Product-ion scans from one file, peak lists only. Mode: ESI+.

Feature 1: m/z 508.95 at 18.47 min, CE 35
peak_mz	int
434.86	100.00
344.99	5.45
381.06	5.17
500.37	3.18
307.02	2.12

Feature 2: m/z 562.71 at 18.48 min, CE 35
peak_mz	int
553.83	100.00
545.16	13.43
544.42	4.68
480.60	2.19

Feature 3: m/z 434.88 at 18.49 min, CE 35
peak_mz	int
307.07	100.00

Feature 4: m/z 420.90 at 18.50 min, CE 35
peak_mz	int
411.58	100.00
307.09	62.01
402.08	57.37
346.12	51.71
345.02	43.36
412.27	42.55
403.11	42.11
330.96	36.25
364.75	34.77
376.10	34.50
347.04	31.98
349.08	29.74
292.00	29.66
393.03	29.39
394.85	28.25
404.23	24.79
270.97	23.49
352.81	23.23
356.24	22.94
357.08	21.83
329.04	21.73
360.16	21.39
376.96	21.15
327.95	21.09
293.10	19.17
379.94	18.14
208.79	17.52
394.05	17.43

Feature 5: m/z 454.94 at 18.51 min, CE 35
peak_mz	int
269.77	100.00
287.91	14.40
242.94	7.61
344.93	5.87
390.75	2.96
287.14	2.95
454.84	2.76
391.99	2.47
437.22	2.38
394.68	2.11
327.03	2.05

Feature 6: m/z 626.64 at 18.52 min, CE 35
peak_mz	int
553.76	100.00
617.36	49.19
562.38	48.36
499.01	47.24
608.89	31.86
617.97	27.83
551.78	24.19
476.99	23.73
498.07	23.72
552.85	18.57
607.92	18.24
563.13	17.86
609.58	15.93
554.81	15.06
515.72	14.32
626.90	13.55
559.06	12.70
471.26	10.16
545.05	9.98
480.55	9.39
516.81	7.39
582.57	7.36
453.23	7.13
581.46	6.77
532.50	6.76
566.36	6.22
494.77	5.86
427.38	5.79

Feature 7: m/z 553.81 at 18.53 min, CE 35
peak_mz	int
544.92	100.00
413.42	54.00
536.21	21.62
489.84	20.51
404.33	18.98
493.25	17.13
425.99	14.62
545.56	13.98
471.56	13.93
340.42	13.24
535.38	12.67
355.31	10.72
478.84	9.08
425.02	8.26
227.01	7.97
325.19	7.89
440.07	5.71
448.89	4.35
498.75	3.85
480.10	3.75
422.23	3.28
510.02	3.22
443.64	3.06
368.67	3.00
533.42	2.92
482.19	2.82
342.56	2.64
435.09	2.55

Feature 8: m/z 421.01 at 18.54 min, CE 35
peak_mz	int
411.49	100.00
330.97	83.01
306.94	68.55
402.93	62.40
364.95	46.29
402.12	45.09
379.70	41.53
345.10	37.89
420.98	37.30
328.87	33.47
378.62	33.06
352.90	31.10
346.97	30.42
346.00	28.30
394.56	28.17
293.10	26.78
377.08	23.50
392.87	22.79
308.31	20.74
403.86	19.26
208.96	18.85
412.52	17.30
270.86	16.59
356.86	16.59
292.18	14.76
284.18	14.11
360.17	13.93
364.04	13.48

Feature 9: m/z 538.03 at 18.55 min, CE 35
peak_mz	int
520.09	100.00
519.44	64.50
409.98	44.95
520.98	38.57
299.74	36.55
298.82	29.39
281.12	26.22
282.01	23.83
528.53	18.42
300.79	17.72
463.95	15.95
283.09	15.67
477.28	15.58
427.59	14.37
474.98	14.27
352.89	11.10
478.37	10.39
381.26	10.16
463.02	9.20
351.85	7.28
529.44	7.08
474.34	7.04
388.04	6.92
492.78	6.62
417.01	6.50
409.26	6.31
473.25	6.16
496.86	5.74

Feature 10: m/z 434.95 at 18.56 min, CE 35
peak_mz	int
307.00	100.00
360.93	2.18
378.72	2.04

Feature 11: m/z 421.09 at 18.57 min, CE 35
peak_mz	int
411.63	100.00
330.87	66.85
403.05	66.21
307.09	61.62
346.81	59.52
365.00	53.12
344.94	49.05
363.01	48.44
402.33	45.17
376.84	43.21
378.24	38.67
392.91	35.38
348.94	33.74
420.85	33.06
356.36	32.15
345.93	29.47
357.93	27.98
382.64	25.66
405.95	24.35
403.97	24.02
270.98	23.83
376.23	23.66
292.97	22.88
380.25	22.86
310.94	22.39
308.92	22.16
357.11	22.08
208.81	21.72

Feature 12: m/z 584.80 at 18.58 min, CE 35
peak_mz	int
456.79	100.00
434.88	28.93
575.49	11.40
372.91	8.56
567.39	7.30
510.76	7.27
306.97	6.53
576.23	5.53
454.87	5.21
520.89	3.95
511.67	3.86
520.15	3.06
509.85	2.46
566.01	2.39
516.99	2.36
474.78	2.11
584.86	2.06

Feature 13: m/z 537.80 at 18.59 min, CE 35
peak_mz	int
520.10	100.00
519.35	80.03
408.90	67.04
351.92	66.26
409.93	51.12
299.82	26.32
298.64	25.61
475.02	21.39
463.00	18.85
282.10	18.35
477.39	18.03
281.03	17.96
528.70	14.26
427.73	14.00
527.79	12.74
464.01	12.57
426.72	11.85
353.00	10.60
521.17	9.99
473.88	9.95
369.90	8.87
387.97	8.09
381.23	6.58
387.16	6.16
307.15	6.08
473.22	6.02
369.25	6.02
492.94	5.99

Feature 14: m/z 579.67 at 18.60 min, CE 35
peak_mz	int
429.03	100.00
504.86	71.09
561.21	61.72
451.02	60.94
562.16	54.00
570.35	52.34
452.13	30.54
487.01	26.32
515.06	26.12
458.99	22.29
309.15	20.36
571.47	19.18
516.10	17.85
311.12	17.81
429.95	16.56
435.02	16.44
563.36	15.94
447.25	14.45
448.78	13.39
516.97	13.15
506.07	12.78
522.90	12.34
310.01	12.26
383.04	10.62
535.14	10.58
519.11	10.48
393.98	10.46
579.84	10.21

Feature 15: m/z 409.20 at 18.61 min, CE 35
peak_mz	int
351.88	100.00
294.17	98.05
391.15	25.10
345.91	23.84
392.28	16.71
352.85	15.54
334.95	15.12
207.95	14.17
280.86	13.64
368.38	13.50
400.26	12.63
277.71	11.21
344.93	11.07
298.83	10.54
146.90	10.50
351.08	9.61
364.07	9.09
259.28	8.81
276.00	8.49
281.80	8.12
364.99	7.70
299.78	7.42
369.66	7.20
370.88	6.77
394.42	6.71
408.93	6.48
381.63	6.33
348.89	5.99

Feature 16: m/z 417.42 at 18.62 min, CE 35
peak_mz	int
175.11	100.00
354.04	82.81
231.84	44.65
288.91	41.31
204.92	38.99
342.92	36.91
344.97	33.52
249.72	33.11
214.87	30.22
400.25	27.71
399.29	24.77
176.09	23.97
306.69	18.82
255.16	18.80
408.61	15.70
371.75	15.30
398.65	14.40
286.97	14.09
222.64	13.84
254.16	13.51
417.09	12.68
356.80	11.74
361.16	11.60
388.75	11.16
352.74	11.09
232.70	10.81
348.60	10.52
396.96	10.46

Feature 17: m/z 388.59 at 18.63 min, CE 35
peak_mz	int
328.97	100.00
314.89	79.35
260.97	41.46
277.74	40.01
370.99	34.50
325.07	33.72
257.85	33.50
324.40	25.88
259.92	24.80
360.89	22.22
370.16	20.89
314.19	20.59
307.10	19.35
360.02	16.72
379.81	15.76
330.93	14.49
332.78	13.60
278.79	12.96
379.00	12.82
346.12	12.70
344.20	12.42
329.99	12.40
275.79	11.34
302.90	10.83
274.10	10.45
312.07	10.41
256.85	10.13
374.02	10.06

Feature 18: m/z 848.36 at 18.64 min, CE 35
peak_mz	int
832.34	100.00
773.69	87.79
720.53	56.25
719.77	53.56
662.56	39.79
830.55	38.18
829.46	35.01
774.69	31.52
765.96	22.36
679.70	22.33
784.62	22.09
651.63	21.28
661.71	21.04
772.29	18.99
714.10	18.55
698.67	18.21
755.86	17.80
697.82	17.47
831.22	14.34
645.90	13.45
783.75	12.41
682.10	12.04
727.47	11.38
680.59	10.94
650.27	10.77
663.34	10.40
738.09	10.40
788.77	10.10

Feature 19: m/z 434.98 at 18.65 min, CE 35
peak_mz	int
307.03	100.00
360.87	2.25

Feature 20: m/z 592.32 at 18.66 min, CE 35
peak_mz	int
583.18	100.00
574.34	84.81
408.26	47.31
583.88	25.51
464.95	15.41
321.27	15.04
428.27	14.53
234.28	12.51
463.97	11.94
575.20	9.39
355.14	9.16
390.28	8.94
446.24	8.36
521.55	6.88
410.11	6.75
536.75	6.36
519.54	6.32
584.54	6.30
340.81	6.12
482.75	5.81
518.83	5.41
517.10	5.36
392.14	5.34
520.44	5.25
354.23	5.21
372.26	5.19
296.54	5.14
527.93	5.02

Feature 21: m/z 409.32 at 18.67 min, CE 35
peak_mz	int
351.76	100.00
294.18	71.09
345.98	28.10
391.15	23.36
352.88	17.46
392.22	14.71
345.05	14.64
394.41	13.82
334.85	13.72
347.03	13.21
207.71	12.92
349.95	12.45
280.93	12.02
400.45	11.98
277.72	11.25
259.89	10.88
147.12	9.51
223.90	8.94
369.80	8.76
354.07	7.57
258.96	7.56
281.98	7.35
276.13	6.88
366.85	6.76
368.83	6.75
298.96	6.64
299.90	6.54
370.97	6.26

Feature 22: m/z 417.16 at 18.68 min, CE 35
peak_mz	int
174.95	100.00
399.32	30.22
254.19	29.76
398.41	14.23
363.38	12.74
353.90	8.31
237.16	6.22
242.14	5.96
204.68	5.95
250.11	5.92
214.83	5.61
232.00	4.81
345.06	4.61
158.04	4.16
216.19	4.11
289.01	4.02
342.99	3.71
346.20	3.57
157.07	3.34
371.31	3.14
130.08	2.98
360.96	2.71
303.19	2.71
337.52	2.69
296.97	2.53
306.95	2.51
128.95	2.47
202.19	2.42

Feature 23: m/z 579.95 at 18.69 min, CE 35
peak_mz	int
562.25	100.00
570.64	85.60
434.95	85.06
452.20	73.83
561.26	65.19
429.82	57.96
516.55	36.06
451.40	35.35
469.78	32.74
571.38	32.28
395.07	31.81
515.42	30.66
559.29	30.25
505.89	27.69
311.12	26.39
504.93	26.10
494.72	23.68
539.28	21.31
535.01	20.94
488.17	20.50
563.11	19.95
310.11	19.47
470.75	18.71
311.99	18.25
517.73	17.99
519.03	17.81
536.57	17.40
512.19	17.00

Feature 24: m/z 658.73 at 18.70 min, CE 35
peak_mz	int
509.04	100.00
530.98	47.92
594.84	38.13
584.94	36.72
641.26	35.79
649.58	29.39
583.69	28.59
640.22	27.25
530.02	27.05
598.49	17.70
648.72	16.41
490.75	14.90
602.86	14.78
592.53	13.95
581.21	12.15
643.21	11.49
613.99	11.40
473.02	10.91
580.42	10.24
549.02	10.07
639.12	9.52
574.91	9.48
525.23	9.41
614.90	8.75
545.37	8.66
595.91	8.61
600.65	8.20
484.48	8.10

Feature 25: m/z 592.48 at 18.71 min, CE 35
peak_mz	int
574.33	100.00
583.21	62.89
408.38	57.28
583.94	30.47
321.24	21.40
428.36	19.74
410.24	18.25
355.29	16.93
390.31	14.25
464.91	14.18
446.32	13.38
234.04	13.09
521.54	10.90
341.21	10.28
464.20	9.79
354.54	8.89
442.72	8.47
372.32	8.40
373.25	8.00
575.27	7.98
520.39	6.77
297.16	6.35
272.19	6.06
550.52	5.81
315.20	5.57
400.34	5.55
365.21	5.53
411.09	5.11

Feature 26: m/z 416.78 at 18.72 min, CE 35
peak_mz	int
175.05	100.00
399.39	26.66
254.17	22.03
398.29	11.12
363.38	8.96
204.87	4.96
346.18	4.76
214.76	4.59
156.98	4.12
237.01	3.87
216.03	3.78
157.98	3.66
242.18	3.34
344.99	3.16
250.10	3.06
129.01	2.94
356.22	2.67
406.98	2.63
289.09	2.47
296.99	2.42
303.18	2.15
337.41	2.15

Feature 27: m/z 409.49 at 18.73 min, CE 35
peak_mz	int
351.86	100.00
294.20	87.26
345.88	38.01
295.32	18.38
392.14	17.63
400.39	16.93
280.85	16.72
391.37	14.77
282.10	14.59
207.95	14.47
334.86	11.78
394.29	11.77
368.44	11.68
344.74	10.16
299.90	10.10
347.02	10.02
336.06	9.62
298.64	9.39
393.28	9.12
277.80	9.09
276.12	8.87
352.87	8.12
365.36	7.46
364.15	7.24
259.95	7.22
369.82	7.02
353.72	6.98
370.63	6.69

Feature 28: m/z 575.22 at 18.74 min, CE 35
peak_mz	int
307.02	100.00
447.10	38.13
558.19	37.26
500.82	27.49
557.47	26.95
565.43	18.07
566.23	16.21
457.07	15.50
454.89	13.77
482.85	9.47
389.94	8.35
434.30	7.57
425.39	6.19
515.23	5.26
510.66	5.16
518.12	4.86
407.38	4.47
556.37	4.44
362.97	3.39
513.52	3.23
461.04	3.02
424.62	2.96
567.03	2.92
345.14	2.72
511.48	2.71
434.94	2.63
464.88	2.57
501.67	2.47

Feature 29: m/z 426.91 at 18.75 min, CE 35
peak_mz	int
240.85	100.00
214.83	85.94
344.97	73.49
298.97	35.45
232.53	32.91
307.11	27.76
297.94	23.43
409.06	19.86
258.81	19.38
296.96	16.59
408.25	14.87
410.03	14.34
241.88	11.65
382.36	11.43
316.82	10.91
363.12	9.48
359.04	9.30
351.89	8.51
315.76	8.00
314.84	7.90
418.06	7.84
353.03	7.80
426.90	7.11
406.14	5.90
370.77	5.26
398.23	4.68
381.04	4.51
186.97	4.43

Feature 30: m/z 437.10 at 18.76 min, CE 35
peak_mz	int
345.05	100.00
309.02	20.10
362.76	3.78

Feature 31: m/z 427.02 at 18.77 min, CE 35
peak_mz	int
214.91	100.00
345.00	78.81
232.62	39.43
299.09	34.86
307.07	29.10
408.98	24.30
382.30	17.82
410.03	15.58
297.06	10.88
242.00	10.34
241.02	10.11
316.78	9.89
352.98	9.68
298.38	9.35
186.78	8.38
370.77	8.00
408.22	8.00
362.98	6.76
426.92	6.15
353.84	6.11
317.96	5.67
358.87	5.61
158.76	5.47
308.05	3.77
383.47	3.77
406.87	3.31
417.62	3.24
368.81	3.02

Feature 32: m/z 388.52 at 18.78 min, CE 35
peak_mz	int
328.98	100.00
314.85	78.96
260.95	40.72
370.36	35.30
260.03	30.47
324.98	28.22
277.87	26.44
371.11	20.80
360.97	19.81
388.91	18.64
307.05	17.66
258.11	17.38
359.94	15.80
379.48	15.23
332.51	14.90
343.05	14.89
278.73	14.27
324.24	14.22
345.17	13.60
244.05	11.84
343.97	11.41
330.04	10.58
259.02	10.47
302.54	9.55
257.18	9.55
346.36	9.27
331.05	8.89
347.17	8.72

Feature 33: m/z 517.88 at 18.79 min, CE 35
peak_mz	int
508.67	100.00
499.63	36.99
509.45	29.15
453.64	20.09
500.40	16.97
444.04	16.31
443.01	11.90
387.05	11.86
460.71	10.78
454.77	10.49
389.98	9.73
390.88	7.03
517.81	6.81
408.05	6.31
389.16	5.97
368.04	5.91
473.16	5.68
458.24	5.60
444.79	5.52
243.07	5.48
424.92	4.62
426.04	4.30
498.88	4.22
408.91	4.09
371.86	3.95
386.42	3.57
343.10	3.57
370.74	3.46

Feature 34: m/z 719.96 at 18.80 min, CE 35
peak_mz	int
591.91	100.00
552.65	99.61
534.85	98.68
701.32	60.69
702.33	53.96
591.05	43.09
710.33	36.23
711.03	34.79
659.06	31.20
640.72	29.93
592.69	27.78
655.72	27.29
656.86	21.40
570.33	19.14
645.85	19.07
609.27	17.68
569.51	17.02
508.95	15.20
644.91	13.79
551.71	13.78
705.30	13.35
610.05	12.71
627.83	10.89
664.52	9.64
676.19	9.53
573.19	9.24
425.56	9.01
630.61	8.83

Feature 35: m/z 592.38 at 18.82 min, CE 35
peak_mz	int
583.63	100.00
582.88	40.77
574.52	40.43
464.95	22.90
408.44	13.43
464.07	12.35
528.19	11.02
321.30	9.05
575.54	8.72
517.92	8.72
442.99	6.88
428.27	6.70
442.11	5.93
446.31	5.92
355.18	5.81
532.23	5.77
550.32	5.51
410.26	5.26
390.31	5.16
519.08	5.04
233.97	4.71
573.78	4.36
521.44	3.97
551.02	3.72
533.71	3.63
314.96	3.30
519.81	3.21
547.93	3.15

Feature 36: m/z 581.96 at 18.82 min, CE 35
peak_mz	int
572.65	100.00
563.81	23.27
573.55	17.93
508.52	14.82
564.46	7.20
517.42	6.81
518.12	4.02
454.17	2.61
500.05	2.37
453.27	2.24

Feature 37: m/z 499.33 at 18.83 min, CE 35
peak_mz	int
490.10	100.00
370.87	17.44
490.96	16.42
481.14	9.66
435.79	8.11
388.62	7.89
348.90	7.46
425.08	7.20
439.09	4.29
313.97	4.20
482.05	3.73
371.86	3.45
434.97	3.00
204.85	2.52
424.48	2.38
453.31	2.35
331.76	2.32
349.97	2.09

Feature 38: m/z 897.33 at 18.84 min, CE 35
peak_mz	int
769.11	100.00
747.03	38.57
879.55	36.11
752.88	24.00
878.74	19.25
832.87	18.91
809.64	18.29
770.27	17.65
855.14	14.70
822.88	14.42
837.27	13.83
852.66	11.91
818.63	11.46
722.67	11.26
810.88	10.97
808.92	10.75
880.15	10.39
825.17	10.13
782.84	9.72
674.17	8.40
713.57	8.38
823.89	8.02
803.96	7.69
891.64	7.55
776.20	6.80
821.17	6.15
664.62	6.09
786.34	6.03

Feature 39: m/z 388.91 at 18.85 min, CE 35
peak_mz	int
314.99	100.00
329.06	81.49
371.05	51.56
261.00	31.86
332.74	29.86
307.11	26.46
360.79	20.21
324.98	16.72
331.05	15.97
370.18	15.00
372.16	13.96
379.40	13.46
278.87	13.18
388.67	12.78
344.99	11.70
350.74	10.80
346.93	9.47
380.42	9.28
325.98	8.78
275.60	8.68
296.81	8.53
346.13	7.97
305.15	7.87
258.92	7.51
333.63	7.39
343.04	7.20
306.34	6.85
295.64	5.86

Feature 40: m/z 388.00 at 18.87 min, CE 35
peak_mz	int
370.27	100.00
324.70	95.07
259.91	93.75
257.96	91.46
277.74	82.52
387.79	71.97
342.87	56.40
359.84	54.93
325.80	48.29
314.03	48.05
362.39	45.68
244.02	41.77
344.97	40.82
328.87	38.53
303.01	38.09
333.08	34.99
378.51	34.33
313.03	33.86
345.93	32.96
372.36	32.84
333.90	32.08
330.12	31.59
330.84	31.54
328.12	30.74
380.05	30.42
343.90	29.05
323.26	27.29
295.81	26.25

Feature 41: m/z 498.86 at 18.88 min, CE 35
peak_mz	int
490.08	100.00
489.40	44.36
370.82	8.67
480.61	5.30
349.11	3.49
435.83	3.46
388.83	3.33
490.87	2.67
424.92	2.66
481.44	2.53
313.90	2.17
434.92	2.11

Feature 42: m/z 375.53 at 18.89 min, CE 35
peak_mz	int
307.03	100.00
311.04	86.72
223.89	30.20
269.93	21.55
330.08	16.27
328.76	14.87
249.11	14.75
241.86	12.62
346.72	12.30
283.06	11.71
307.97	10.82
239.99	9.71
357.91	7.02
237.88	6.95
330.97	6.92
300.95	6.44
255.98	5.63
311.85	4.65
247.08	4.08
285.05	3.98
356.96	3.70
265.15	3.57
366.08	3.32
245.02	3.32
347.81	3.14
317.12	3.13
243.04	2.90
193.98	2.83

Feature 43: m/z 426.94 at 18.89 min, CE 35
peak_mz	int
344.94	100.00
214.78	93.80
240.90	60.55
299.00	39.70
307.07	38.28
232.59	32.81
408.33	23.01
298.07	19.24
409.20	16.87
382.07	14.17
296.94	13.53
410.09	11.72
417.64	11.46
258.73	11.11
242.00	9.94
353.05	9.34
370.66	9.17
358.86	8.93
362.24	8.50
316.86	7.31
406.15	6.67
363.05	5.78
315.94	5.23
398.91	4.75
311.04	4.68
352.07	4.65
407.05	4.57
354.20	4.54

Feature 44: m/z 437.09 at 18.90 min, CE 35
peak_mz	int
345.05	100.00
309.02	21.45
362.93	2.32
408.75	2.23

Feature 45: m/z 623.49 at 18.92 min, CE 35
peak_mz	int
606.47	100.00
605.66	78.86
344.26	31.62
431.15	18.66
495.08	18.13
332.10	16.02
435.02	14.33
403.14	11.98
263.09	11.51
307.04	9.54
350.26	8.69
326.15	8.50
235.29	6.37
274.14	5.69
420.33	5.50
361.34	5.35
175.12	4.86
321.26	4.71
563.49	4.40
257.15	4.31
343.26	4.18
460.52	3.45
186.93	3.44
558.35	3.39
472.75	3.18
553.54	3.08
421.26	2.96
449.37	2.58

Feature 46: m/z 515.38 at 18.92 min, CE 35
peak_mz	int
498.42	100.00
257.06	56.05
175.04	33.25
497.41	30.52
242.11	30.13
271.15	17.44
274.18	16.58
341.16	14.83
365.06	8.87
385.26	7.62
225.04	7.50
387.27	6.81
440.99	6.12
382.23	5.87
157.98	5.78
367.34	5.61
402.22	5.29
368.26	4.96
473.36	4.71
455.12	4.38
214.12	4.32
278.18	4.03
208.01	4.01
471.30	3.04
324.21	2.85
420.36	2.83
323.29	2.67
306.38	2.49

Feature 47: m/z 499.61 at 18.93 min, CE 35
peak_mz	int
490.13	100.00
490.90	22.62
370.97	16.67
435.96	12.23
424.94	10.93
481.10	9.53
482.12	8.70
372.08	7.70
314.93	7.24
348.92	7.15
314.02	5.24
388.90	4.19
425.93	3.54
438.99	3.43
430.93	3.20
350.08	3.06
435.09	2.82
440.00	2.76
332.78	2.71
499.88	2.69
331.87	2.62
388.20	2.57
424.27	2.56
442.81	2.50
406.86	2.18
483.12	2.13
437.09	2.12
440.81	2.10

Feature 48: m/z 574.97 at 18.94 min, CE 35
peak_mz	int
307.00	100.00
558.26	47.27
565.42	40.75
447.15	38.62
557.31	35.57
501.01	30.81
566.13	30.49
457.08	20.91
556.35	15.98
425.04	15.21
510.64	14.73
390.01	12.43
455.12	12.19
515.03	10.69
434.54	10.24
482.93	7.81
407.65	7.68
500.33	7.01
513.56	6.31
518.70	5.95
574.67	5.92
501.98	5.67
446.51	5.30
493.15	5.11
465.00	4.98
516.91	4.48
461.06	4.39
531.70	4.34

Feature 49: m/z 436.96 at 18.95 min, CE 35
peak_mz	int
344.88	100.00
308.95	23.66
408.64	3.58
362.99	3.18

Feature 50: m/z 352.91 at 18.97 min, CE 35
peak_mz	int
224.78	100.00
296.78	41.94
288.94	38.11
242.68	22.58
226.95	19.91
334.97	18.65
225.87	15.53
228.98	10.13
207.92	9.59
171.97	8.86
314.70	8.77
342.62	8.53
279.04	8.14
215.98	7.63
244.73	7.53
201.80	7.45
243.95	7.29
295.79	7.04
343.97	6.92
306.92	6.38
230.23	6.17
324.86	6.06
231.07	5.90
332.73	5.81
262.94	5.67
290.04	5.62
268.44	5.54
260.78	5.29

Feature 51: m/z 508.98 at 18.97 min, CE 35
peak_mz	int
434.88	100.00
345.03	6.25
381.04	5.86
500.32	2.81
491.77	2.65
306.98	2.36
